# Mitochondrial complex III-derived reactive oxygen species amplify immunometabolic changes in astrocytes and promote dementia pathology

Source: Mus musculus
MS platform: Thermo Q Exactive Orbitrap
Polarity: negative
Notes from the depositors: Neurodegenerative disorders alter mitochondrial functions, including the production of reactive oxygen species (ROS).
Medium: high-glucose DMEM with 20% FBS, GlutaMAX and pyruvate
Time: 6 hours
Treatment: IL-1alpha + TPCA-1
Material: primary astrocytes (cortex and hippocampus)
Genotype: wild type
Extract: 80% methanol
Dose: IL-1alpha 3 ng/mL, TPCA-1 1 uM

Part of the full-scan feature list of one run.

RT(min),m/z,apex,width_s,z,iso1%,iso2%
10.90,416.178,3.3e5,9,-,-,-
10.90,285.986,2.9e5,8,-,-,-
10.90,104.041,2.6e5,9,-,-,-
10.90,104.063,2.6e5,8,-,-,-
10.90,391.076,2.5e5,9,-,-,-
10.90,102.020,2.4e5,94,-,-,-
10.90,231.027,1.9e5,15,-,-,-
10.90,339.086,1.7e5,11,-,-,-
10.90,152.884,1.7e5,15,-,-,-
10.90,132.900,1.4e5,24,-,-,-
10.90,287.981,1.2e5,9,-,-,-
10.90,395.999,1.1e5,7,-,-,-
10.90,170.997,1.1e5,21,-,-,-
10.90,260.980,1.1e5,13,-,-,-
10.90,303.997,1.1e5,8,-,-,-
10.90,857.847,1.0e5,8,-,-,-
10.90,389.038,1.0e5,8,-,-,-
10.90,571.563,9.6e4,9,-,-,-
10.90,162.023,8.7e4,14,-,-,-
10.90,396.114,7.8e4,9,-,-,-
10.90,425.070,7.8e4,11,-,-,-
10.90,377.104,6.3e4,12,-,-,-
10.90,239.140,6.1e4,18,-,-,-
10.92,212.928,4.0e5,11,-,-,-
10.92,451.086,3.5e5,8,-,-,-
10.92,237.124,3.2e5,18,-,-,-
10.92,152.872,3.1e5,21,-,-,-
10.92,329.965,2.9e5,11,-,-,-
10.92,245.052,2.7e5,12,-,-,-
10.92,232.924,2.6e5,26,-,-,-
10.92,194.906,2.5e5,7,-,-,-
10.92,379.100,2.4e5,11,-,-,-
10.92,331.962,2.1e5,11,-,-,-
10.92,137.986,1.8e5,25,-,-,-
10.92,287.911,1.4e5,11,-,-,-
10.92,218.049,1.3e5,9,-,-,-
10.92,256.919,1.1e5,11,-,-,-
10.92,522.169,1.1e5,6,-,-,-
10.92,509.044,1.1e5,9,-,-,-
10.92,347.103,8.1e4,15,-,-,-
